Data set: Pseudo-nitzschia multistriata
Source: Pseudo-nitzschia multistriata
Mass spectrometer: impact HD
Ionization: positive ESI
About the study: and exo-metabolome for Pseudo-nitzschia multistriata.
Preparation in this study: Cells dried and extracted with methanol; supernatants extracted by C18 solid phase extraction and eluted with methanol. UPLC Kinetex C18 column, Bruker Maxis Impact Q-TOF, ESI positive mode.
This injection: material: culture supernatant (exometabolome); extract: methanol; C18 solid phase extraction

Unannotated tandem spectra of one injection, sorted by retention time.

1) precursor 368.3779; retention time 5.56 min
81.023:32 88.036:22 95.042:18 97.023:24 109.064:30 123.004:22 123.041:34 123.080:21 133.063:28 135.082:19 137.101:40 139.042:20 160.013:18 165.949:70 166.955:39 179.039:16 179.076:17 193.070:27 195.076:18 197.100:17 199.943:111 209.059:35 237.088:27 284.278:146 285.287:32 366.304:144 366.366:44 368.378:999

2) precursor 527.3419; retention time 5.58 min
123.006:6 174.986:30 227.177:5 250.235:19 267.077:12 270.226:28 298.257:6 301.141:7 326.289:6 344.124:7 415.209:43 416.216:9 455.242:22 456.254:84 457.260:24 458.250:9 525.285:11 525.447:136 527.342:999

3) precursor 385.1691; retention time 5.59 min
95.043:40 97.022:29 98.944:53 103.033:28 109.025:46 122.036:29 123.042:43 124.046:27 125.025:29 125.060:32 135.048:30 139.039:24 142.905:621 147.083:29 149.024:24 165.022:39 169.056:25 179.037:34 179.082:25 183.089:26 215.100:35 221.090:25 229.043:24 249.091:26 255.097:33 265.133:55 382.325:48 382.391:59 383.174:567 383.294:28 383.350:47 383.395:36 385.168:999

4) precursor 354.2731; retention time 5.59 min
87.001:163 87.977:69 89.018:120 101.054:60 103.034:999 104.039:62 107.031:51 119.037:90 124.054:50 137.022:37 137.061:45 139.041:48 153.021:40 163.082:52 163.100:84 165.022:39 193.059:62 221.091:60 223.106:36 237.084:37 270.132:36 334.932:57 352.288:244

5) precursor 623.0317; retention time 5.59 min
125.955:39 287.931:38 289.927:57 291.922:37 331.942:73 351.949:68 353.946:40 385.236:46 393.962:167 413.967:133 415.964:85 455.980:184 457.976:71 475.988:201 477.984:344 513.250:47 540.003:940 541.005:120 558.014:331 623.033:999

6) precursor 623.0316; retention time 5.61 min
289.928:58 311.932:36 329.946:52 331.939:85 333.936:42 351.948:87 371.956:44 373.956:46 393.961:209 395.956:37 413.967:132 415.963:136 455.981:172 457.980:70 475.985:215 477.985:395 478.987:54 540.003:919 541.003:87 558.015:337 559.017:51 623.033:999

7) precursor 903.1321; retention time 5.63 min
101.054:29 115.036:32 117.049:73 123.004:22 157.074:32 157.090:57 175.105:64 186.093:31 215.137:22 233.153:53 237.085:24 267.101:22 291.203:26 313.194:25 331.194:33 371.226:25 389.240:79 447.288:81 448.297:25 505.330:89 563.367:84 564.374:36 621.417:94 622.431:43 677.453:33 679.466:102 680.466:48 737.513:88 738.509:37 795.559:41 796.546:34 853.598:83 854.601:44 855.606:22 900.654:22 903.132:999

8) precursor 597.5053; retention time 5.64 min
122.059:65 123.007:5 124.050:336 125.053:26 180.045:6 181.055:8 195.070:6 237.092:10 307.094:6 311.128:5 356.205:10 363.161:23 364.162:6 419.227:6 429.311:8 517.376:6 595.486:9 597.505:999

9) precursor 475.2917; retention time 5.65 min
81.024:24 93.026:15 95.045:18 109.062:24 121.065:30 123.005:16 123.081:17 135.081:26 137.098:16 147.083:39 149.099:35 163.116:15 174.986:18 177.138:14 189.139:16 190.138:13 215.155:12 251.027:999 252.029:135 253.031:34 269.037:21 307.094:999 308.098:152 309.097:32 313.271:11 325.110:14 363.161:717 364.163:225 365.169:14 381.175:23 399.298:13 419.224:46 423.390:12 472.369:29 473.279:15 473.376:188

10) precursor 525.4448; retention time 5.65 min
95.007:11 97.019:16 123.005:9 123.078:10 124.049:11 137.025:15 150.033:10 162.065:10 163.044:11 167.044:9 174.987:92 175.989:10 189.098:12 193.058:13 195.073:11 197.050:13 209.052:17 211.069:10 237.089:13 251.108:12 267.098:17 283.135:10 301.141:22 325.148:9 357.137:11 399.293:9 443.325:67 444.326:14 483.367:11 485.374:12 487.393:14 522.452:9 522.593:10 523.275:24 523.430:114 525.446:999

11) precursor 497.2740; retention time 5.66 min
105.028:37 109.060:25 111.005:27 124.050:40 138.023:23 149.064:25 163.083:27 165.021:36 175.030:27 175.125:35 177.060:41 179.040:34 179.072:30 193.055:49 195.063:24 209.055:43 211.066:43 223.072:24 235.109:23 237.090:65 253.036:23 265.088:26 267.133:25 281.120:37 295.133:32 309.105:32 333.248:29 441.209:308 442.215:109 494.316:37 494.427:38 495.245:53 495.313:23 495.370:48 495.431:147 497.275:999

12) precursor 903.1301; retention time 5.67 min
117.051:19 137.022:24 157.090:35 175.104:66 186.098:28 215.121:31 233.156:36 255.101:19 273.166:39 291.204:19 297.111:22 313.186:31 331.193:41 371.231:24 389.242:49 447.288:30 448.297:20 487.325:24 505.325:67 506.328:30 563.371:64 564.375:23 621.420:72 622.406:20 679.461:66 680.465:37 737.506:57 738.513:42 795.548:61 796.551:30 853.588:33 854.580:21 900.737:17 901.456:23 901.610:17 903.131:999

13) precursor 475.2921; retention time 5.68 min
95.044:22 97.022:13 109.062:27 119.049:16 123.004:13 137.098:18 147.085:19 161.103:11 174.989:12 177.137:16 193.056:11 251.027:999 252.030:144 253.032:27 269.039:33 301.271:10 307.094:867 308.099:164 309.095:21 325.108:31 348.125:19 363.161:633 364.165:191 365.166:20 381.169:11 399.303:11 402.200:12 419.224:52 420.223:16 423.389:14 425.408:14 472.229:10 472.369:13 473.373:151

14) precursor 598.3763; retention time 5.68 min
122.059:184 123.008:15 123.056:10 124.050:999 125.052:68 165.058:22 177.057:13 181.058:12 195.074:17 197.050:16 237.091:13 251.028:21 251.073:11 253.083:16 283.101:14 307.099:14 309.116:10 309.155:12 313.140:11 339.238:11 363.158:89 364.157:12 386.172:11 420.237:13 429.311:17 475.293:11 595.346:20 595.489:31 596.325:10 596.381:23 596.501:18

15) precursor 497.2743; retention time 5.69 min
111.079:29 123.005:69 123.042:35 123.079:33 137.025:62 137.061:45 149.101:28 177.058:30 181.057:71 193.058:27 195.072:27 197.054:63 223.070:59 237.088:70 249.094:31 251.107:29 295.135:40 309.104:34 325.129:36 332.233:28 337.153:30 365.166:33 369.176:30 385.149:41 413.203:28 437.203:30 437.241:26 441.207:289 442.209:121 482.239:38 494.257:26 495.247:79 495.310:38 495.353:54 495.441:117 497.274:999

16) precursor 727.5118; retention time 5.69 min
80.986:16 115.074:17 117.053:18 123.003:22 159.107:12 173.124:103 184.045:12 231.170:13 253.087:12 323.133:13 353.141:18 371.230:22 381.175:12 385.181:15 386.175:13 397.166:20 423.186:12 427.201:20 487.309:12 497.275:14 552.324:22 553.333:14 607.446:24 608.396:20 609.392:30 664.456:19 685.437:409 686.439:180 687.443:34 724.571:24 725.382:20 725.574:41 727.511:999

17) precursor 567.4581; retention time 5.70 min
109.062:29 113.021:44 121.062:36 123.005:72 133.046:25 135.080:31 137.022:34 137.059:27 166.065:27 195.079:28 197.054:44 205.058:28 209.056:30 235.106:26 237.087:56 249.112:27 249.138:29 251.105:41 265.138:28 267.096:27 282.256:94 299.290:39 309.113:38 309.310:33 310.295:100 311.298:33 323.133:36 328.132:27 335.168:30 363.167:26 443.330:27 487.357:165 488.360:61 565.342:54 565.469:47 567.458:999

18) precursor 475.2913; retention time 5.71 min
91.010:18 95.043:18 109.062:34 123.005:23 124.046:16 135.081:16 137.100:25 147.083:38 149.101:25 161.010:15 177.132:17 197.053:18 217.172:18 251.027:999 252.031:114 269.039:28 287.256:24 292.055:16 307.095:871 308.097:152 325.105:23 325.254:16 348.122:32 363.161:706 364.165:193 365.161:20 404.193:24 419.226:50 423.389:26 425.404:22 472.360:24 472.390:24 472.453:23 473.302:15 473.343:89 473.376:199

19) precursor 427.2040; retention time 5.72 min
83.016:6 106.029:6 123.005:18 125.063:7 135.078:9 137.024:6 139.046:9 142.905:234 149.097:7 160.917:19 165.059:11 167.966:17 177.059:12 195.074:8 197.054:8 209.059:6 237.088:23 238.093:7 251.108:8 255.097:7 284.279:36 285.282:14 295.134:7 303.209:8 347.240:44 348.241:8 385.170:31 386.172:6 424.289:11 424.379:8 424.444:19 425.209:9 425.287:11 425.371:17 425.446:13 427.203:999

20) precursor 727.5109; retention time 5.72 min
80.987:23 115.074:60 123.004:35 173.124:104 174.129:26 184.048:16 185.106:23 197.056:16 202.156:18 231.175:21 243.159:15 253.085:24 255.099:18 272.181:20 295.130:18 313.146:18 323.131:26 353.183:15 385.171:20 425.215:15 427.203:91 428.209:42 552.331:50 553.338:34 607.439:17 608.396:31 609.401:38 664.461:46 665.466:35 685.437:469 686.440:233 687.445:54 724.578:32 725.469:30 725.567:25 727.512:999

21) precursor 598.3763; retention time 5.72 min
83.016:17 113.022:15 121.062:16 122.059:251 123.058:16 124.050:999 125.053:84 126.054:23 137.057:15 142.903:18 174.985:16 179.082:18 181.055:24 193.066:20 195.071:16 197.053:28 219.079:17 251.033:15 269.119:16 293.120:15 295.100:15 307.089:17 311.135:16 313.148:16 323.127:19 339.163:18 351.288:16 362.332:24 363.166:54 364.161:16 427.204:81 428.205:26 517.366:20 595.372:23 595.487:34 596.497:23

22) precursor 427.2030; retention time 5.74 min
88.069:11 119.051:5 123.046:6 123.082:6 124.047:7 135.042:6 137.060:7 142.905:255 144.904:8 160.917:22 165.057:6 167.962:19 180.044:8 181.055:6 197.053:6 209.054:9 223.074:6 237.089:7 256.243:6 265.084:5 284.277:22 285.280:10 309.150:5 347.242:43 348.249:15 385.170:6 424.387:12 424.440:7 425.379:10 427.202:999

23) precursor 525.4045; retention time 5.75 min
71.036:29 85.057:25 95.043:13 122.060:33 124.051:13 174.987:999 175.990:78 192.999:90 194.001:12 209.057:12 216.018:15 237.087:12 301.141:220 302.142:41 308.224:22 319.155:21 325.258:188 326.259:23 523.431:62

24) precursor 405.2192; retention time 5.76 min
107.045:57 113.022:63 121.063:71 124.046:75 137.063:68 139.040:52 142.906:82 151.066:51 153.060:55 155.038:62 160.919:60 179.076:108 181.055:52 201.141:55 325.258:999 326.264:159 327.266:62 349.182:52 360.265:49 367.178:172 402.306:243 403.130:52 403.309:201 405.225:97

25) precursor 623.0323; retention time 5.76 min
174.987:47 289.927:50 309.934:40 311.931:35 331.939:93 333.936:43 351.948:81 353.944:44 373.957:36 393.960:195 413.965:135 415.963:94 455.981:195 457.978:42 475.988:194 477.983:306 478.978:38 540.003:813 541.004:77 558.017:310 559.017:35 623.033:999

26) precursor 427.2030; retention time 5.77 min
83.040:7 88.066:7 95.005:7 109.025:9 109.063:6 119.049:7 123.006:17 123.044:23 124.048:15 130.088:6 137.098:8 139.042:7 142.905:248 144.902:18 151.116:6 160.915:16 167.965:27 173.043:7 177.134:7 179.038:11 179.076:8 189.136:9 197.053:10 209.053:11 223.072:7 237.089:14 258.210:8 347.242:65 348.246:12 385.172:15 424.373:10 425.209:9 425.247:8 425.295:11 425.392:14 427.203:999

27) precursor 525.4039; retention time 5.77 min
85.057:24 95.043:16 109.062:15 122.060:36 123.079:11 124.048:14 174.987:999 175.991:76 189.137:11 192.999:77 193.060:11 216.016:15 221.065:10 237.089:18 284.277:15 301.141:124 302.144:42 319.155:24 323.169:11 325.258:163 326.264:24 358.252:10 443.334:16 523.241:17 523.283:22 523.431:372

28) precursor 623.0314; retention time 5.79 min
269.919:42 287.928:37 289.926:44 291.921:47 303.215:35 331.941:124 333.940:44 351.947:84 353.941:60 373.958:36 393.961:128 413.969:101 415.965:95 455.981:180 457.975:57 475.989:224 477.984:311 478.982:37 540.003:915 541.005:87 558.013:301 559.021:46 623.033:999

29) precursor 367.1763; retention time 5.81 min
123.000:74 123.044:123 137.023:81 139.040:94 142.905:999 160.015:74 163.046:77 174.028:72 177.060:74 179.038:118 181.057:159 193.057:134 195.071:91 209.056:82 221.089:198 235.070:91 237.089:223 250.026:66 251.105:69 279.107:75 284.280:417 285.282:156 309.110:74 365.181:130 365.294:135 367.176:354

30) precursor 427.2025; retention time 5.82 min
83.004:38 97.023:37 109.064:23 118.082:28 123.006:61 123.080:26 137.022:39 142.905:225 144.014:24 160.923:25 163.080:26 165.061:43 167.962:47 179.040:37 181.055:40 183.037:27 193.052:26 194.063:42 225.039:27 237.089:71 251.106:26 256.244:107 257.243:42 259.226:34 281.128:24 284.279:100 342.349:49 347.251:29 385.165:31 424.300:28 424.383:58 424.444:69 425.245:36 425.371:30 425.445:41 427.203:999
